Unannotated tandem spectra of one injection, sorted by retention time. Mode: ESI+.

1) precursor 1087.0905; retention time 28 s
| m/z | rel. int. |
|---|---|
| 922.010 | 100 |
| 923.013 | 20 |
| 166.085 | 10 |
| 924.008 | 2 |

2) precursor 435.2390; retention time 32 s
| m/z | rel. int. |
|---|---|
| 203.102 | 100 |
| 231.097 | 64 |
| 188.070 | 63 |
| 244.165 | 42 |
| 325.187 | 31 |
| 231.169 | 22 |
| 173.092 | 22 |
| 136.075 | 22 |
| 233.149 | 22 |
| 140.069 | 19 |
| 201.123 | 19 |
| 358.208 | 19 |
| 211.144 | 18 |
| 243.134 | 18 |
| 129.102 | 17 |
| 396.222 | 16 |
| 185.089 | 16 |
| 215.137 | 15 |

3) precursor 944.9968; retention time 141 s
| m/z | rel. int. |
|---|---|
| 945.002 | 100 |
| 797.417 | 89 |
| 864.788 | 83 |
| 748.889 | 73 |
| 718.882 | 68 |
| 147.113 | 67 |
| 311.153 | 58 |
| 303.108 | 55 |
| 227.080 | 54 |
| 839.354 | 47 |
| 593.751 | 43 |
| 724.807 | 43 |

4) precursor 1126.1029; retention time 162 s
| m/z | rel. int. |
|---|---|
| 205.097 | 100 |
| 188.071 | 55 |
| 922.011 | 28 |
| 923.014 | 11 |
| 1124.164 | 8 |
| 509.193 | 8 |
| 1003.642 | 8 |
| 774.192 | 7 |
| 749.651 | 6 |
| 468.261 | 6 |
| 283.129 | 6 |
| 429.275 | 6 |
| 143.075 | 5 |
| 254.121 | 5 |
| 206.102 | 5 |
| 1123.830 | 5 |
| 189.077 | 5 |
| 534.276 | 5 |

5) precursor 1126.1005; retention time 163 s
| m/z | rel. int. |
|---|---|
| 205.097 | 100 |
| 188.070 | 85 |
| 922.012 | 34 |
| 206.098 | 10 |
| 189.069 | 8 |
| 805.704 | 7 |
| 229.155 | 5 |
| 1124.489 | 5 |
| 856.447 | 5 |
| 86.093 | 5 |
| 813.278 | 4 |
| 961.348 | 4 |
| 279.097 | 4 |
| 466.194 | 4 |
| 755.426 | 4 |
| 923.008 | 4 |
| 490.224 | 4 |
| 658.156 | 4 |

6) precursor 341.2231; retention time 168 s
| m/z | rel. int. |
|---|---|
| 110.072 | 100 |
| 280.165 | 36 |
| 276.168 | 16 |
| 274.211 | 15 |
| 185.128 | 13 |
| 281.169 | 10 |
| 332.712 | 9 |
| 129.101 | 8 |
| 253.164 | 7 |
| 297.193 | 7 |
| 120.082 | 7 |
| 86.097 | 7 |
| 254.187 | 6 |
| 226.146 | 6 |
| 236.176 | 6 |
| 137.081 | 6 |
| 183.149 | 5 |
| 191.119 | 5 |

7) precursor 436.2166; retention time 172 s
| m/z | rel. int. |
|---|---|
| 203.104 | 100 |
| 129.101 | 78 |
| 244.165 | 66 |
| 231.097 | 60 |
| 325.184 | 46 |
| 358.208 | 36 |
| 185.093 | 35 |
| 173.091 | 31 |
| 213.087 | 27 |
| 140.071 | 26 |
| 143.119 | 25 |
| 231.062 | 25 |
| 183.149 | 23 |
| 189.084 | 23 |
| 136.072 | 21 |
| 175.069 | 21 |
| 110.071 | 20 |
| 186.081 | 20 |

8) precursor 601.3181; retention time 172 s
| m/z | rel. int. |
|---|---|
| 599.342 | 100 |
| 601.319 | 69 |
| 129.103 | 31 |
| 397.205 | 30 |
| 482.256 | 25 |
| 215.139 | 23 |
| 284.120 | 21 |
| 229.121 | 20 |
| 369.174 | 19 |
| 486.257 | 19 |
| 357.174 | 16 |
| 292.137 | 14 |
| 598.326 | 12 |
| 249.129 | 11 |
| 326.167 | 10 |
| 245.181 | 10 |
| 528.619 | 10 |
| 485.261 | 10 |

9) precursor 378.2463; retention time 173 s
| m/z | rel. int. |
|---|---|
| 378.251 | 100 |
| 110.073 | 90 |
| 255.144 | 78 |
| 241.131 | 61 |
| 175.118 | 56 |
| 356.236 | 43 |
| 116.070 | 39 |
| 129.104 | 38 |
| 258.156 | 36 |
| 201.123 | 35 |
| 272.166 | 33 |
| 132.101 | 33 |
| 370.252 | 27 |
| 236.112 | 27 |
| 202.122 | 24 |
| 252.111 | 22 |
| 120.078 | 22 |
| 240.132 | 21 |

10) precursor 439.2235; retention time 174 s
| m/z | rel. int. |
|---|---|
| 215.140 | 100 |
| 354.170 | 93 |
| 110.070 | 29 |
| 354.671 | 29 |
| 221.102 | 26 |
| 396.150 | 25 |
| 424.147 | 25 |
| 267.107 | 22 |
| 120.082 | 18 |
| 227.099 | 17 |
| 356.147 | 16 |
| 352.196 | 16 |
| 166.083 | 16 |
| 331.166 | 15 |
| 187.142 | 15 |
| 247.108 | 13 |
| 378.139 | 13 |
| 199.106 | 12 |

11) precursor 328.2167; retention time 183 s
| m/z | rel. int. |
|---|---|
| 120.081 | 100 |
| 215.139 | 63 |
| 242.197 | 44 |
| 229.156 | 42 |
| 225.173 | 33 |
| 110.070 | 32 |
| 129.101 | 31 |
| 256.130 | 29 |
| 226.152 | 28 |
| 136.078 | 27 |
| 270.184 | 27 |
| 269.206 | 25 |
| 112.088 | 21 |
| 156.074 | 20 |
| 197.128 | 19 |
| 166.084 | 18 |
| 86.095 | 18 |
| 211.142 | 18 |

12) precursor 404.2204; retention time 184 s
| m/z | rel. int. |
|---|---|
| 129.104 | 100 |
| 110.070 | 49 |
| 182.081 | 45 |
| 240.137 | 43 |
| 173.129 | 43 |
| 237.137 | 42 |
| 143.116 | 41 |
| 120.082 | 33 |
| 136.074 | 32 |
| 157.132 | 27 |
| 221.096 | 25 |
| 187.107 | 25 |
| 86.100 | 23 |
| 183.148 | 21 |
| 201.121 | 20 |
| 147.041 | 19 |
| 187.145 | 18 |
| 84.045 | 18 |

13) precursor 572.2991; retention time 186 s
| m/z | rel. int. |
|---|---|
| 229.154 | 100 |
| 464.718 | 24 |
| 442.226 | 21 |
| 203.104 | 20 |
| 101.072 | 19 |
| 231.105 | 17 |
| 129.102 | 17 |
| 313.188 | 17 |
| 230.161 | 16 |
| 465.233 | 15 |
| 355.163 | 15 |
| 215.137 | 14 |
| 245.074 | 13 |
| 443.231 | 13 |
| 332.148 | 12 |
| 169.096 | 12 |
| 205.097 | 12 |
| 171.110 | 11 |

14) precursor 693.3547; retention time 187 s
| m/z | rel. int. |
|---|---|
| 435.190 | 100 |
| 373.206 | 95 |
| 436.192 | 29 |
| 321.154 | 27 |
| 355.198 | 26 |
| 251.105 | 20 |
| 691.352 | 19 |
| 185.094 | 18 |
| 278.151 | 17 |
| 256.138 | 17 |
| 201.124 | 15 |
| 374.206 | 15 |
| 219.133 | 14 |
| 481.215 | 14 |
| 189.086 | 13 |
| 507.236 | 13 |
| 233.094 | 13 |
| 506.228 | 13 |

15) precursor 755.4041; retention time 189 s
| m/z | rel. int. |
|---|---|
| 230.113 | 100 |
| 526.297 | 75 |
| 755.402 | 56 |
| 343.197 | 55 |
| 413.211 | 37 |
| 498.300 | 34 |
| 385.218 | 30 |
| 214.118 | 25 |
| 398.242 | 24 |
| 273.155 | 19 |
| 527.299 | 19 |
| 438.236 | 18 |
| 314.144 | 17 |
| 327.200 | 17 |
| 129.103 | 16 |
| 325.150 | 16 |
| 509.271 | 16 |
| 386.222 | 16 |

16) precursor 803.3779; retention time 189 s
| m/z | rel. int. |
|---|---|
| 803.378 | 100 |
| 415.254 | 74 |
| 686.295 | 62 |
| 668.286 | 58 |
| 669.286 | 34 |
| 311.136 | 30 |
| 229.154 | 27 |
| 472.271 | 27 |
| 555.213 | 27 |
| 687.294 | 27 |
| 424.215 | 23 |
| 327.202 | 21 |
| 658.301 | 19 |
| 486.185 | 17 |
| 298.182 | 17 |
| 442.231 | 17 |
| 670.296 | 16 |
| 801.411 | 15 |

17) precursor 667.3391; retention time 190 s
| m/z | rel. int. |
|---|---|
| 230.113 | 100 |
| 297.154 | 41 |
| 325.148 | 28 |
| 129.101 | 22 |
| 665.355 | 22 |
| 231.115 | 17 |
| 240.133 | 16 |
| 294.181 | 14 |
| 215.139 | 11 |
| 243.137 | 10 |
| 438.232 | 10 |
| 253.126 | 10 |
| 213.087 | 10 |
| 229.151 | 8 |
| 326.151 | 8 |
| 424.217 | 7 |
| 159.088 | 7 |
| 647.340 | 7 |

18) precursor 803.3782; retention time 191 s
| m/z | rel. int. |
|---|---|
| 803.373 | 100 |
| 668.291 | 64 |
| 686.300 | 57 |
| 415.257 | 56 |
| 424.217 | 35 |
| 472.271 | 34 |
| 559.310 | 32 |
| 650.281 | 25 |
| 669.292 | 24 |
| 573.215 | 22 |
| 687.301 | 21 |
| 555.195 | 20 |
| 185.089 | 17 |
| 230.112 | 16 |
| 280.165 | 14 |
| 442.231 | 14 |
| 556.209 | 14 |
| 658.303 | 13 |

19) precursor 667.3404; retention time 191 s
| m/z | rel. int. |
|---|---|
| 230.113 | 100 |
| 297.156 | 28 |
| 325.149 | 21 |
| 343.198 | 10 |
| 438.229 | 9 |
| 129.102 | 8 |
| 279.095 | 8 |
| 231.117 | 7 |
| 258.143 | 7 |
| 240.135 | 7 |
| 665.349 | 6 |
| 136.077 | 6 |
| 229.154 | 6 |
| 215.140 | 6 |
| 326.157 | 6 |
| 298.155 | 5 |
| 235.108 | 5 |
| 229.116 | 5 |

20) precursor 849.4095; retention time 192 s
| m/z | rel. int. |
|---|---|
| 849.408 | 100 |
| 502.248 | 23 |
| 348.166 | 17 |
| 560.245 | 12 |
| 503.259 | 6 |
| 349.168 | 4 |
| 718.317 | 4 |
| 639.307 | 4 |
| 159.079 | 4 |
| 484.234 | 3 |
| 807.989 | 3 |
| 110.072 | 3 |
| 508.219 | 3 |
| 444.205 | 3 |
| 662.309 | 3 |
| 202.085 | 3 |
| 831.394 | 3 |
| 290.174 | 2 |

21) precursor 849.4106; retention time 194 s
| m/z | rel. int. |
|---|---|
| 849.409 | 100 |
| 502.251 | 25 |
| 348.166 | 13 |
| 718.313 | 5 |
| 639.309 | 5 |
| 503.254 | 5 |
| 263.136 | 5 |
| 560.245 | 5 |
| 807.986 | 4 |
| 831.401 | 4 |
| 136.077 | 4 |
| 661.286 | 3 |
| 484.238 | 3 |
| 456.200 | 3 |
| 846.459 | 3 |
| 230.113 | 3 |
| 132.100 | 3 |
| 561.244 | 3 |

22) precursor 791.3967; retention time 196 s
| m/z | rel. int. |
|---|---|
| 435.190 | 100 |
| 791.397 | 42 |
| 506.224 | 18 |
| 286.176 | 16 |
| 357.211 | 14 |
| 229.151 | 11 |
| 215.140 | 11 |
| 436.189 | 10 |
| 488.222 | 9 |
| 533.272 | 9 |
| 788.414 | 9 |
| 286.138 | 9 |
| 268.133 | 9 |
| 507.223 | 9 |
| 120.080 | 9 |
| 559.241 | 8 |
| 173.092 | 8 |
| 506.330 | 8 |

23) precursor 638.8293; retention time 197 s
| m/z | rel. int. |
|---|---|
| 215.140 | 100 |
| 400.217 | 66 |
| 382.207 | 64 |
| 414.231 | 64 |
| 636.299 | 62 |
| 637.294 | 56 |
| 264.100 | 47 |
| 638.837 | 40 |
| 499.292 | 33 |
| 630.817 | 29 |
| 383.201 | 28 |
| 279.132 | 27 |
| 407.191 | 26 |
| 636.342 | 26 |
| 630.318 | 25 |
| 297.159 | 25 |
| 158.092 | 24 |
| 517.766 | 24 |

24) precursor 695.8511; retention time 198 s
| m/z | rel. int. |
|---|---|
| 695.853 | 100 |
| 244.092 | 51 |
| 357.175 | 47 |
| 613.328 | 26 |
| 674.344 | 20 |
| 684.364 | 19 |
| 514.268 | 18 |
| 574.306 | 17 |
| 497.233 | 17 |
| 694.331 | 15 |
| 574.818 | 14 |
| 674.841 | 13 |
| 596.301 | 13 |
| 216.095 | 12 |
| 358.182 | 12 |
| 351.200 | 12 |
| 693.353 | 12 |
| 329.181 | 11 |

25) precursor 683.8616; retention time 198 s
| m/z | rel. int. |
|---|---|
| 683.862 | 100 |
| 682.335 | 16 |
| 674.370 | 15 |
| 229.155 | 13 |
| 483.213 | 12 |
| 675.379 | 9 |
| 681.367 | 9 |
| 681.320 | 6 |
| 471.299 | 6 |
| 666.365 | 6 |
| 566.318 | 6 |
| 454.236 | 5 |
| 470.307 | 5 |
| 680.833 | 5 |
| 286.180 | 5 |
| 226.124 | 5 |
| 230.111 | 5 |
| 568.294 | 5 |

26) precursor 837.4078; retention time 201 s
| m/z | rel. int. |
|---|---|
| 837.405 | 100 |
| 820.397 | 35 |
| 794.406 | 27 |
| 515.248 | 22 |
| 638.277 | 18 |
| 215.137 | 16 |
| 323.171 | 15 |
| 655.306 | 14 |
| 386.207 | 14 |
| 441.174 | 13 |
| 623.280 | 13 |
| 606.249 | 12 |
| 458.195 | 11 |
| 301.110 | 11 |
| 384.157 | 11 |
| 672.326 | 11 |
| 498.231 | 11 |
| 306.139 | 10 |

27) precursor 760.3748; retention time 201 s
| m/z | rel. int. |
|---|---|
| 760.365 | 100 |
| 717.357 | 30 |
| 743.338 | 29 |
| 568.306 | 23 |
| 454.231 | 23 |
| 415.254 | 20 |
| 339.202 | 17 |
| 502.292 | 13 |
| 384.154 | 12 |
| 718.365 | 12 |
| 357.178 | 11 |
| 129.102 | 11 |
| 273.160 | 11 |
| 629.285 | 11 |
| 259.140 | 11 |
| 201.122 | 11 |
| 286.149 | 11 |
| 244.134 | 11 |

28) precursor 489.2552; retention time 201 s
| m/z | rel. int. |
|---|---|
| 201.123 | 100 |
| 229.117 | 88 |
| 243.135 | 58 |
| 215.139 | 58 |
| 245.080 | 48 |
| 197.128 | 48 |
| 129.102 | 45 |
| 243.113 | 39 |
| 244.094 | 39 |
| 245.185 | 36 |
| 358.160 | 34 |
| 203.139 | 30 |
| 217.081 | 30 |
| 120.079 | 28 |
| 216.103 | 26 |
| 132.079 | 26 |
| 226.087 | 24 |
| 263.139 | 22 |

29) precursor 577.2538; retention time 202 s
| m/z | rel. int. |
|---|---|
| 166.086 | 100 |
| 277.117 | 85 |
| 185.162 | 83 |
| 120.080 | 57 |
| 215.136 | 51 |
| 213.162 | 35 |
| 294.143 | 34 |
| 276.136 | 33 |
| 187.070 | 30 |
| 231.107 | 28 |
| 187.144 | 27 |
| 229.154 | 27 |
| 243.138 | 26 |
| 445.286 | 26 |
| 432.135 | 25 |
| 413.125 | 23 |
| 86.095 | 23 |
| 217.083 | 22 |

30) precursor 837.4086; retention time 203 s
| m/z | rel. int. |
|---|---|
| 837.405 | 100 |
| 794.398 | 41 |
| 820.388 | 38 |
| 515.245 | 36 |
| 323.170 | 28 |
| 623.284 | 23 |
| 230.114 | 21 |
| 187.145 | 18 |
| 821.377 | 17 |
| 777.382 | 16 |
| 655.304 | 16 |
| 441.169 | 16 |
| 672.326 | 16 |
| 301.114 | 15 |
| 215.139 | 14 |
| 263.141 | 14 |
| 458.198 | 14 |
| 357.179 | 14 |

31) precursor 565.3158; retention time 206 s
| m/z | rel. int. |
|---|---|
| 565.315 | 100 |
| 229.152 | 65 |
| 300.119 | 64 |
| 562.316 | 49 |
| 120.082 | 39 |
| 136.075 | 37 |
| 215.138 | 31 |
| 415.245 | 30 |
| 563.309 | 26 |
| 187.144 | 25 |
| 243.132 | 24 |
| 229.122 | 23 |
| 562.783 | 23 |
| 166.087 | 22 |
| 249.157 | 21 |
| 431.210 | 21 |
| 427.236 | 20 |
| 129.099 | 20 |

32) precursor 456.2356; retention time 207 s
| m/z | rel. int. |
|---|---|
| 229.153 | 100 |
| 229.118 | 55 |
| 120.080 | 53 |
| 215.140 | 52 |
| 201.122 | 37 |
| 129.102 | 32 |
| 283.176 | 32 |
| 245.188 | 31 |
| 110.072 | 27 |
| 199.182 | 27 |
| 136.074 | 25 |
| 297.158 | 25 |
| 231.169 | 25 |
| 311.172 | 24 |
| 328.197 | 22 |
| 209.104 | 21 |
| 86.097 | 21 |
| 200.137 | 21 |

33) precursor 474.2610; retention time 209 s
| m/z | rel. int. |
|---|---|
| 215.139 | 100 |
| 201.121 | 86 |
| 229.154 | 69 |
| 136.075 | 69 |
| 231.097 | 69 |
| 245.186 | 64 |
| 86.098 | 62 |
| 203.102 | 57 |
| 230.075 | 49 |
| 243.133 | 48 |
| 120.082 | 44 |
| 229.118 | 44 |
| 254.149 | 44 |
| 298.136 | 39 |
| 185.126 | 35 |
| 159.077 | 33 |
| 132.100 | 33 |
| 272.160 | 31 |

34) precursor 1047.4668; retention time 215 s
| m/z | rel. int. |
|---|---|
| 1047.467 | 100 |
| 1044.527 | 20 |
| 1045.508 | 11 |
| 488.264 | 9 |
| 916.369 | 9 |
| 489.255 | 8 |
| 831.403 | 6 |
| 1043.542 | 6 |
| 504.263 | 5 |
| 787.362 | 5 |
| 563.304 | 5 |
| 697.331 | 5 |
| 730.398 | 5 |
| 166.082 | 5 |
| 358.157 | 4 |
| 1043.586 | 4 |
| 375.141 | 4 |
| 607.357 | 4 |

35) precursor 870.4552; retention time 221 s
| m/z | rel. int. |
|---|---|
| 628.328 | 100 |
| 870.455 | 67 |
| 398.166 | 42 |
| 629.328 | 32 |
| 739.361 | 30 |
| 497.236 | 27 |
| 640.294 | 17 |
| 622.281 | 13 |
| 721.354 | 11 |
| 740.368 | 10 |
| 287.135 | 9 |
| 399.169 | 8 |
| 611.303 | 7 |
| 641.291 | 7 |
| 469.242 | 7 |
| 610.316 | 7 |
| 630.336 | 7 |
| 498.238 | 7 |

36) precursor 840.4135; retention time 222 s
| m/z | rel. int. |
|---|---|
| 840.411 | 100 |
| 197.126 | 24 |
| 374.208 | 18 |
| 310.210 | 18 |
| 602.314 | 15 |
| 603.322 | 14 |
| 659.338 | 13 |
| 574.318 | 11 |
| 531.207 | 10 |
| 263.138 | 9 |
| 169.133 | 9 |
| 350.136 | 9 |
| 211.143 | 8 |
| 473.273 | 8 |
| 293.111 | 8 |
| 742.343 | 7 |
| 229.153 | 7 |
| 239.101 | 7 |

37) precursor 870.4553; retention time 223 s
| m/z | rel. int. |
|---|---|
| 628.328 | 100 |
| 870.455 | 78 |
| 398.165 | 53 |
| 629.332 | 42 |
| 497.233 | 38 |
| 739.357 | 30 |
| 640.292 | 23 |
| 622.282 | 17 |
| 721.350 | 13 |
| 399.170 | 12 |
| 287.135 | 11 |
| 740.363 | 10 |
| 498.232 | 9 |
| 610.314 | 8 |
| 511.251 | 7 |
| 469.242 | 7 |
| 641.293 | 6 |
| 623.276 | 6 |

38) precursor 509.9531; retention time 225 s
| m/z | rel. int. |
|---|---|
| 120.081 | 100 |
| 279.171 | 91 |
| 509.953 | 76 |
| 129.102 | 51 |
| 231.097 | 51 |
| 201.122 | 49 |
| 229.155 | 42 |
| 230.077 | 40 |
| 186.126 | 34 |
| 231.063 | 33 |
| 229.117 | 29 |
| 226.118 | 28 |
| 203.066 | 26 |
| 277.118 | 24 |
| 386.178 | 23 |
| 173.128 | 22 |
| 185.165 | 21 |
| 280.171 | 20 |

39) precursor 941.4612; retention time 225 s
| m/z | rel. int. |
|---|---|
| 741.342 | 100 |
| 941.458 | 57 |
| 742.348 | 41 |
| 503.251 | 21 |
| 531.206 | 15 |
| 374.206 | 12 |
| 743.355 | 11 |
| 703.362 | 10 |
| 574.322 | 10 |
| 211.141 | 7 |
| 560.272 | 7 |
| 704.364 | 6 |
| 293.113 | 6 |
| 685.360 | 6 |
| 760.389 | 6 |
| 298.180 | 6 |
| 411.257 | 5 |
| 504.255 | 5 |

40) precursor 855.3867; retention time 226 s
| m/z | rel. int. |
|---|---|
| 855.388 | 100 |
| 741.343 | 46 |
| 531.206 | 34 |
| 368.145 | 32 |
| 742.360 | 28 |
| 293.112 | 20 |
| 736.336 | 18 |
| 239.102 | 17 |
| 764.843 | 14 |
| 853.420 | 13 |
| 369.151 | 13 |
| 503.248 | 12 |
| 350.135 | 12 |
| 736.846 | 11 |
| 671.810 | 10 |
| 846.883 | 9 |
| 765.846 | 9 |
| 136.080 | 8 |

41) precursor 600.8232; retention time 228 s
| m/z | rel. int. |
|---|---|
| 116.070 | 100 |
| 229.157 | 86 |
| 472.253 | 57 |
| 358.161 | 54 |
| 471.243 | 47 |
| 243.133 | 44 |
| 230.155 | 42 |
| 597.397 | 40 |
| 473.264 | 39 |
| 187.111 | 38 |
| 166.085 | 37 |
| 120.078 | 36 |
| 229.120 | 36 |
| 215.137 | 35 |
| 508.770 | 35 |
| 444.249 | 32 |
| 297.190 | 30 |
| 286.175 | 29 |

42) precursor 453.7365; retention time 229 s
| m/z | rel. int. |
|---|---|
| 230.077 | 100 |
| 173.128 | 69 |
| 451.228 | 55 |
| 417.244 | 49 |
| 288.202 | 40 |
| 202.081 | 33 |
| 120.080 | 31 |
| 86.095 | 29 |
| 281.112 | 25 |
| 184.072 | 24 |
| 201.119 | 22 |
| 229.156 | 22 |
| 343.159 | 21 |
| 304.160 | 19 |
| 213.050 | 18 |
| 277.116 | 16 |
| 271.175 | 15 |
| 280.126 | 15 |

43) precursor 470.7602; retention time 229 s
| m/z | rel. int. |
|---|---|
| 215.139 | 100 |
| 233.164 | 64 |
| 120.081 | 64 |
| 243.132 | 46 |
| 201.124 | 41 |
| 200.139 | 38 |
| 228.134 | 35 |
| 229.119 | 35 |
| 229.152 | 34 |
| 129.101 | 34 |
| 245.184 | 32 |
| 446.257 | 30 |
| 185.161 | 24 |
| 136.075 | 21 |
| 187.105 | 19 |
| 231.118 | 19 |
| 171.111 | 19 |
| 248.163 | 18 |

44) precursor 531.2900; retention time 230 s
| m/z | rel. int. |
|---|---|
| 215.138 | 100 |
| 120.081 | 14 |
| 362.205 | 10 |
| 531.290 | 8 |
| 201.124 | 8 |
| 217.081 | 8 |
| 216.141 | 7 |
| 229.157 | 7 |
| 86.095 | 6 |
| 286.138 | 6 |
| 424.218 | 6 |
| 159.094 | 6 |
| 318.177 | 5 |
| 187.140 | 5 |
| 300.161 | 5 |
| 235.115 | 5 |
| 263.138 | 5 |
| 243.132 | 5 |

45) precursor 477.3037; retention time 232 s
| m/z | rel. int. |
|---|---|
| 199.181 | 100 |
| 284.121 | 75 |
| 215.140 | 66 |
| 227.175 | 66 |
| 86.096 | 52 |
| 216.139 | 49 |
| 136.075 | 46 |
| 120.083 | 43 |
| 201.125 | 42 |
| 397.210 | 38 |
| 173.127 | 32 |
| 218.152 | 28 |
| 249.122 | 27 |
| 468.242 | 25 |
| 155.083 | 24 |
| 205.098 | 22 |
| 229.155 | 20 |
| 267.134 | 20 |

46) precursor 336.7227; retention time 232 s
| m/z | rel. int. |
|---|---|
| 299.218 | 100 |
| 327.214 | 44 |
| 214.131 | 35 |
| 282.193 | 27 |
| 197.102 | 25 |
| 169.108 | 24 |
| 300.224 | 16 |
| 120.082 | 13 |
| 326.231 | 12 |
| 132.100 | 12 |
| 215.137 | 11 |
| 186.136 | 11 |
| 155.081 | 11 |
| 293.095 | 10 |
| 86.096 | 9 |
| 233.149 | 9 |
| 240.167 | 8 |
| 328.209 | 8 |

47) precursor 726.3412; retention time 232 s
| m/z | rel. int. |
|---|---|
| 726.340 | 100 |
| 213.159 | 57 |
| 185.164 | 52 |
| 558.245 | 46 |
| 723.357 | 38 |
| 542.232 | 33 |
| 229.154 | 32 |
| 724.032 | 31 |
| 429.196 | 28 |
| 316.114 | 26 |
| 358.156 | 25 |
| 723.036 | 23 |
| 724.325 | 21 |
| 723.706 | 21 |
| 129.103 | 20 |
| 430.208 | 18 |
| 476.204 | 16 |
| 456.281 | 16 |

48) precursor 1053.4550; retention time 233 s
| m/z | rel. int. |
|---|---|
| 1053.453 | 100 |
| 833.367 | 31 |
| 964.406 | 16 |
| 834.367 | 11 |
| 704.321 | 11 |
| 478.199 | 9 |
| 576.266 | 9 |
| 965.407 | 9 |
| 479.200 | 4 |
| 258.109 | 4 |
| 705.328 | 4 |
| 966.400 | 3 |
| 577.267 | 3 |
| 387.152 | 3 |
| 851.324 | 3 |
| 460.188 | 3 |
| 607.233 | 2 |
| 946.393 | 2 |

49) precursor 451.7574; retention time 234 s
| m/z | rel. int. |
|---|---|
| 173.128 | 100 |
| 254.160 | 30 |
| 401.227 | 16 |
| 237.135 | 13 |
| 201.123 | 12 |
| 86.097 | 11 |
| 120.080 | 10 |
| 174.131 | 10 |
| 384.203 | 10 |
| 351.697 | 9 |
| 128.106 | 9 |
| 373.233 | 9 |
| 449.235 | 8 |
| 302.172 | 8 |
| 185.100 | 6 |
| 229.151 | 5 |
| 402.230 | 5 |
| 212.137 | 4 |

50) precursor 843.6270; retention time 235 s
| m/z | rel. int. |
|---|---|
| 843.630 | 100 |
| 229.154 | 17 |
| 572.217 | 16 |
| 643.256 | 10 |
| 501.179 | 10 |
| 840.381 | 8 |
| 575.232 | 7 |
| 841.444 | 7 |
| 774.350 | 6 |
| 454.186 | 5 |
| 455.245 | 5 |
| 840.957 | 5 |
| 459.247 | 4 |
| 692.311 | 4 |
| 336.133 | 4 |
| 489.254 | 4 |
| 486.212 | 4 |
| 605.346 | 4 |

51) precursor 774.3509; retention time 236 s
| m/z | rel. int. |
|---|---|
| 388.098 | 100 |
| 501.181 | 97 |
| 572.218 | 61 |
| 473.189 | 36 |
| 231.061 | 23 |
| 502.189 | 22 |
| 273.072 | 21 |
| 573.220 | 20 |
| 389.100 | 15 |
| 158.045 | 13 |
| 455.179 | 10 |
| 370.089 | 10 |
| 227.100 | 10 |
| 474.187 | 10 |
| 203.137 | 8 |
| 643.254 | 8 |
| 203.066 | 8 |
| 542.312 | 8 |

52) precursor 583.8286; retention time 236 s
| m/z | rel. int. |
|---|---|
| 526.297 | 100 |
| 229.151 | 98 |
| 200.102 | 84 |
| 453.243 | 69 |
| 325.185 | 68 |
| 299.173 | 57 |
| 413.213 | 55 |
| 527.295 | 40 |
| 183.076 | 39 |
| 581.331 | 39 |
| 212.099 | 38 |
| 524.272 | 36 |
| 129.102 | 34 |
| 398.235 | 33 |
| 314.141 | 28 |
| 498.311 | 27 |
| 189.124 | 27 |
| 201.121 | 27 |

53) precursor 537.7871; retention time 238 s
| m/z | rel. int. |
|---|---|
| 201.123 | 100 |
| 229.118 | 20 |
| 528.781 | 18 |
| 215.137 | 15 |
| 202.126 | 10 |
| 120.079 | 10 |
| 147.116 | 9 |
| 263.139 | 9 |
| 274.105 | 7 |
| 460.268 | 7 |
| 284.155 | 7 |
| 529.279 | 7 |
| 330.166 | 7 |
| 136.074 | 6 |
| 217.081 | 6 |
| 129.106 | 6 |
| 183.115 | 6 |
| 229.154 | 6 |

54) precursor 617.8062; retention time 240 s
| m/z | rel. int. |
|---|---|
| 615.351 | 100 |
| 230.077 | 83 |
| 243.135 | 79 |
| 343.160 | 73 |
| 215.137 | 51 |
| 617.807 | 31 |
| 120.081 | 31 |
| 573.282 | 30 |
| 356.213 | 30 |
| 202.083 | 27 |
| 358.158 | 24 |
| 201.085 | 24 |
| 226.150 | 21 |
| 400.116 | 20 |
| 86.095 | 20 |
| 201.123 | 19 |
| 244.132 | 19 |
| 485.260 | 18 |

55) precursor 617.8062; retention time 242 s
| m/z | rel. int. |
|---|---|
| 243.132 | 100 |
| 215.139 | 65 |
| 356.217 | 58 |
| 374.226 | 30 |
| 615.345 | 30 |
| 485.261 | 29 |
| 230.077 | 27 |
| 338.208 | 26 |
| 129.102 | 23 |
| 201.121 | 21 |
| 467.255 | 19 |
| 486.267 | 18 |
| 244.138 | 16 |
| 261.143 | 16 |
| 245.179 | 16 |
| 159.086 | 16 |
| 343.166 | 15 |
| 615.402 | 15 |

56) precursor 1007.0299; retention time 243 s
| m/z | rel. int. |
|---|---|
| 1007.032 | 100 |
| 1004.523 | 17 |
| 843.120 | 7 |
| 643.318 | 5 |
| 1003.570 | 5 |
| 585.306 | 4 |
| 473.240 | 4 |
| 843.871 | 4 |
| 263.141 | 3 |
| 766.906 | 3 |
| 843.380 | 3 |
| 782.453 | 3 |
| 861.890 | 3 |
| 485.249 | 3 |
| 1004.713 | 3 |
| 487.294 | 2 |
| 1005.429 | 2 |
| 1002.547 | 2 |

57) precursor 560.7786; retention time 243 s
| m/z | rel. int. |
|---|---|
| 380.145 | 100 |
| 223.106 | 92 |
| 251.102 | 65 |
| 398.166 | 61 |
| 493.231 | 35 |
| 381.147 | 32 |
| 287.133 | 32 |
| 242.148 | 29 |
| 497.234 | 26 |
| 299.169 | 24 |
| 231.171 | 22 |
| 229.121 | 21 |
| 201.126 | 21 |
| 399.165 | 19 |
| 132.101 | 17 |
| 186.083 | 17 |
| 314.150 | 17 |
| 120.079 | 16 |

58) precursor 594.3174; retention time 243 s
| m/z | rel. int. |
|---|---|
| 594.322 | 100 |
| 215.139 | 36 |
| 278.149 | 23 |
| 120.081 | 21 |
| 591.332 | 19 |
| 229.153 | 19 |
| 147.113 | 17 |
| 136.079 | 17 |
| 129.102 | 16 |
| 159.092 | 14 |
| 591.667 | 14 |
| 334.135 | 14 |
| 590.663 | 12 |
| 187.144 | 12 |
| 590.996 | 10 |
| 316.144 | 9 |
| 86.098 | 9 |
| 167.086 | 9 |

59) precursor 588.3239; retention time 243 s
| m/z | rel. int. |
|---|---|
| 233.166 | 100 |
| 120.081 | 55 |
| 261.158 | 46 |
| 573.335 | 39 |
| 215.138 | 25 |
| 588.321 | 23 |
| 229.153 | 21 |
| 234.165 | 19 |
| 227.173 | 18 |
| 231.096 | 18 |
| 229.117 | 16 |
| 390.199 | 15 |
| 460.250 | 14 |
| 504.241 | 14 |
| 344.145 | 14 |
| 494.260 | 12 |
| 201.122 | 12 |
| 457.268 | 12 |

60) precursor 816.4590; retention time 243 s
| m/z | rel. int. |
|---|---|
| 816.457 | 100 |
| 515.293 | 44 |
| 272.174 | 20 |
| 229.155 | 16 |
| 368.221 | 14 |
| 800.440 | 13 |
| 300.172 | 13 |
| 799.442 | 12 |
| 302.170 | 12 |
| 86.098 | 11 |
| 614.331 | 11 |
| 501.246 | 10 |
| 212.143 | 10 |
| 428.252 | 9 |
| 586.326 | 9 |
| 325.222 | 9 |
| 286.150 | 9 |
| 430.148 | 9 |

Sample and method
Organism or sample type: Homo sapiens
Mass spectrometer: maXis
Method: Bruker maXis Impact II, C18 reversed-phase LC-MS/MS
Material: sputum
Extract: ethyl acetate and methanol
Clinical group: cystic fibrosis
Study: Longitudinal CF Sputum Samples
Keywords: Cystic Fibrosis
